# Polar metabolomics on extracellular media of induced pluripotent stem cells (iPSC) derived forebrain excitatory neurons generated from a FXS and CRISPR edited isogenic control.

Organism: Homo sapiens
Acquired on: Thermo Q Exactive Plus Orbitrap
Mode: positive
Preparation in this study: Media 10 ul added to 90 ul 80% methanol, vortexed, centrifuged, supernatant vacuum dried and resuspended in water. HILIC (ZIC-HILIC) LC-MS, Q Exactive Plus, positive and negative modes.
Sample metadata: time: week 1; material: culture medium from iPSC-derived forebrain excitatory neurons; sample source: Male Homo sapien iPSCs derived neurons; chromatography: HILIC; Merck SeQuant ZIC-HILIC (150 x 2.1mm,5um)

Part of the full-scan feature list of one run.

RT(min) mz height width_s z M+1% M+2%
4.92 140.068 6.9e5 23 - - -
4.92 121.065 6.5e5 17 - - -
4.94 118.087 9.5e6 7 - - -
4.94 131.049 5.0e6 16 1 9 -
4.94 107.049 3.5e6 16 1 12 -
4.94 126.101 2.2e6 13 - - -
4.94 210.050 2.2e6 23 1 14 -
4.94 121.078 1.6e6 17 1 12 -
4.94 418.112 9.1e5 21 1 19 -
4.94 387.085 8.8e5 11 1 31 27
4.94 102.047 6.6e5 16 - - -
4.94 409.066 6.6e5 14 1 25 49
4.94 148.076 5.0e5 17 - - -
4.94 77.039 5.0e5 11 - - -
4.97 120.077 3.1e6 17 - - -
4.99 166.095 1.9e6 13 - - -
4.99 166.097 9.1e5 16 - - -
4.99 166.064 5.2e5 20 - - -
4.99 166.100 4.9e5 19 - - -
5.01 104.058 1.5e6 6 - - -
5.01 120.093 8.4e5 6 - - -
5.01 166.107 7.3e5 6 - - -
5.01 120.068 6.4e5 17 - - -
5.01 105.070 6.1e5 23 - - -
5.04 268.133 6.4e5 21 1 26 -
5.06 212.095 2.1e7 57 1 7 1
5.06 250.051 1.7e6 42 - - -
5.06 276.144 5.1e5 19 - - -
5.09 234.077 5.0e6 45 1 7 5
5.09 330.060 2.3e6 17 - - -
5.09 194.085 1.2e6 39 1 10 -
5.09 316.137 8.2e5 23 1 16 -
5.13 294.155 1.6e6 24 1 12 -
5.16 98.072 1.0e6 11 - - -
5.18 137.046 7.2e6 14 1 6 1
5.18 159.028 2.1e6 17 1 5 -
5.18 118.066 1.9e6 9 - - -
5.21 72.081 4.8e5 9 - - -
5.23 86.097 5.7e6 6 - - -
5.25 98.072 1.0e6 6 - - -
5.25 113.108 4.7e5 36 - - -
5.28 118.087 1.6e7 34 1 5 -
5.28 88.076 3.0e6 33 - - -
5.28 168.069 2.3e6 34 1 7 -
5.28 194.118 1.1e6 196 1 18 -
5.28 104.071 1.0e6 26 - - -
5.28 90.092 9.7e5 23 - - -
5.28 276.196 9.5e5 36 - - -
5.28 97.076 7.1e5 27 - - -
5.28 111.056 5.3e5 32 - - -
5.30 139.119 7.3e5 6 - - -
5.33 124.087 1.5e6 7 - - -
5.33 98.072 9.5e5 16 - - -
5.35 144.066 6.7e5 16 - - -
5.35 174.076 5.3e5 16 - - -
5.35 104.107 5.0e5 20 - - -
5.37 86.097 2.6e7 6 1 7 -
5.37 171.113 3.8e6 102 - - -
5.37 214.091 9.2e5 53 - - -
5.37 73.077 8.6e5 19 - - -
5.37 190.107 6.2e5 20 1 13 -
5.40 86.097 3.2e7 16 1 5 -
5.42 92.111 5.2e5 13 - - -
5.47 124.087 3.2e6 11 1 10 -
5.47 95.061 9.3e5 36 1 7 -
5.49 74.097 4.6e6 9 - - -
5.49 168.077 1.6e6 13 1 9 -
5.49 975.383 6.0e5 20 1 46 27
5.52 88.076 2.3e6 21 - - -
5.52 284.163 1.1e6 14 - - -
5.54 198.087 3.6e6 13 1 10 -
5.54 99.091 5.3e5 10 - - -
5.56 533.124 2.2e6 6 1 50 30
5.56 450.193 1.5e6 13 - - -
5.56 167.090 1.3e6 7 - - -
5.56 771.221 8.2e5 8 1 44 -
5.56 144.982 7.7e5 11 - - -
5.59 239.146 1.2e6 16 - - -
5.59 239.082 8.9e5 10 - - -
5.61 477.204 1.2e8 18 1 19 8
5.61 715.303 4.2e6 17 1 34 -
5.61 277.062 2.5e6 16 - - -
5.61 239.126 1.5e6 17 - - -
5.61 204.123 1.0e6 20 - - -
5.61 239.226 9.7e5 16 - - -
5.61 239.075 8.5e5 13 - - -
5.61 152.037 6.9e5 13 - - -
5.64 86.097 1.1e8 4 - - -
5.64 239.119 6.4e6 20 - - -
5.64 240.104 5.3e6 21 - - -
5.64 239.122 2.3e6 21 - - -
5.64 99.091 9.4e5 14 - - -
5.64 239.133 8.2e5 10 - - -
5.66 953.402 7.6e5 17 1 45 -
5.68 239.106 9.8e8 21 1 8 4
5.68 86.097 1.8e8 16 - - -
5.68 370.200 1.8e7 16 1 14 4
5.68 480.202 1.9e6 16 - - -
5.68 717.301 7.7e5 17 1 27 -
5.68 132.096 7.3e5 24 - - -
5.71 242.113 8.5e5 18 - - -
5.73 239.129 8.1e5 18 - - -
5.75 87.100 1.0e7 8 1 2 -
5.75 86.099 1.3e6 16 - - -
5.75 80.050 8.6e5 20 - - -
5.78 132.102 2.7e8 18 1 7 1
5.78 133.099 1.1e6 17 - - -
5.78 173.128 8.4e5 20 - - -
5.78 79.042 6.4e5 18 - - -
5.80 86.100 1.5e6 8 - - -
5.85 86.097 1.8e8 14 1 6 -
5.85 104.053 3.8e6 7 - - -
5.85 132.098 9.6e5 10 - - -
5.87 146.060 2.8e6 7 - - -
5.87 131.118 1.9e6 27 - - -
5.87 388.157 1.0e6 13 - - -
5.87 102.055 6.2e5 13 - - -
5.87 297.159 5.6e5 11 - - -
5.87 138.049 5.2e5 16 - - -
5.89 150.058 2.7e7 14 1 6 4
5.89 133.032 1.1e7 14 1 6 5
5.89 737.285 2.4e6 33 1 32 27
5.89 88.076 2.0e6 9 - - -
5.89 156.072 1.4e6 16 - - -
5.92 443.196 7.1e6 10 1 20 3
5.92 499.187 4.6e6 14 1 21 -
5.92 159.092 1.9e6 17 1 13 -
5.94 188.071 7.3e7 14 1 12 -
5.94 205.097 4.1e7 14 1 11 -
5.94 74.097 3.9e6 4 - - -
5.94 146.060 3.4e6 10 1 9 -
5.94 277.062 2.6e6 19 1 12 9
5.94 118.065 1.6e6 14 - - -
5.94 144.081 1.5e6 17 1 17 -
5.94 170.060 6.9e5 13 - - -
5.94 521.169 4.8e5 16 1 18 -
5.94 759.267 4.7e5 13 1 37 -
5.97 261.088 1.1e7 17 1 8 5
5.97 130.159 1.9e6 6 1 10 -
5.99 132.081 1.1e6 9 - - -
5.99 147.113 8.6e5 16 - - -
5.99 283.070 7.2e5 22 - - -
6.01 144.066 7.2e5 40 - - -
6.01 472.176 5.1e5 17 1 18 -
6.04 88.076 2.6e6 9 1 6 -
6.04 127.087 7.6e5 26 - - -
6.04 107.061 7.5e5 39 - - -
6.04 112.087 6.2e5 27 1 7 -
6.04 73.077 5.3e5 17 - - -
6.06 74.097 4.2e6 9 - - -
6.09 280.139 2.7e6 16 1 12 -
6.09 130.159 2.0e6 22 - - -
6.09 139.050 1.7e6 13 1 8 -
6.09 119.090 8.6e5 20 - - -
6.09 113.108 6.8e5 19 - - -
6.11 302.121 1.1e6 12 1 14 -
6.16 147.113 9.0e5 25 1 7 -
6.16 98.072 6.7e5 17 - - -
6.16 125.071 4.9e5 39 - - -
6.21 88.076 2.8e6 22 - - -
6.21 104.071 1.1e6 23 - - -
6.25 131.118 3.5e6 35 - - -
6.25 477.205 2.3e6 6 1 17 -
6.25 130.159 1.3e6 17 - - -
6.25 95.061 7.8e5 45 1 7 -
6.25 144.982 5.5e5 43 - - -
6.28 276.196 9.5e5 43 - - -
6.30 72.081 3.1e6 4 - - -
6.30 111.056 5.5e5 35 - - -
6.33 74.097 4.6e6 29 1 5 -
6.33 113.108 1.1e6 13 - - -
6.33 115.087 6.8e5 43 1 8 -
6.33 98.072 5.7e5 16 - - -
6.35 136.062 2.0e6 6 - - -
6.35 206.104 1.2e6 40 - - -
6.35 104.071 1.1e6 23 - - -
6.35 127.087 8.4e5 19 - - -
6.35 130.086 4.6e5 26 1 11 -
6.38 72.081 2.2e7 6 - - -
6.38 171.113 3.3e6 56 - - -
6.38 168.069 2.0e6 26 - - -
6.38 213.098 1.4e6 49 1 11 -
6.38 194.085 9.9e5 46 - - -
6.38 214.091 8.9e5 49 - - -
6.38 152.057 5.6e5 13 - - -
6.40 174.039 5.6e5 14 - - -
6.40 118.080 5.5e5 17 - - -
6.42 232.118 7.0e5 32 - - -
6.45 72.081 7.4e7 6 - - -
6.45 128.071 1.8e6 6 - - -
6.45 120.081 8.8e5 23 - - -
6.50 72.081 1.4e8 9 1 5 -
6.50 162.050 6.3e5 17 - - -
6.54 118.086 2.3e8 14 1 6 1
6.54 72.081 1.3e8 10 1 0 -
6.54 159.113 9.9e5 16 - - -
6.54 291.085 4.7e5 10 - - -
6.57 174.076 8.9e6 14 1 8 1
6.57 128.071 3.2e6 11 1 8 -
6.57 119.084 8.9e5 14 1 8 -
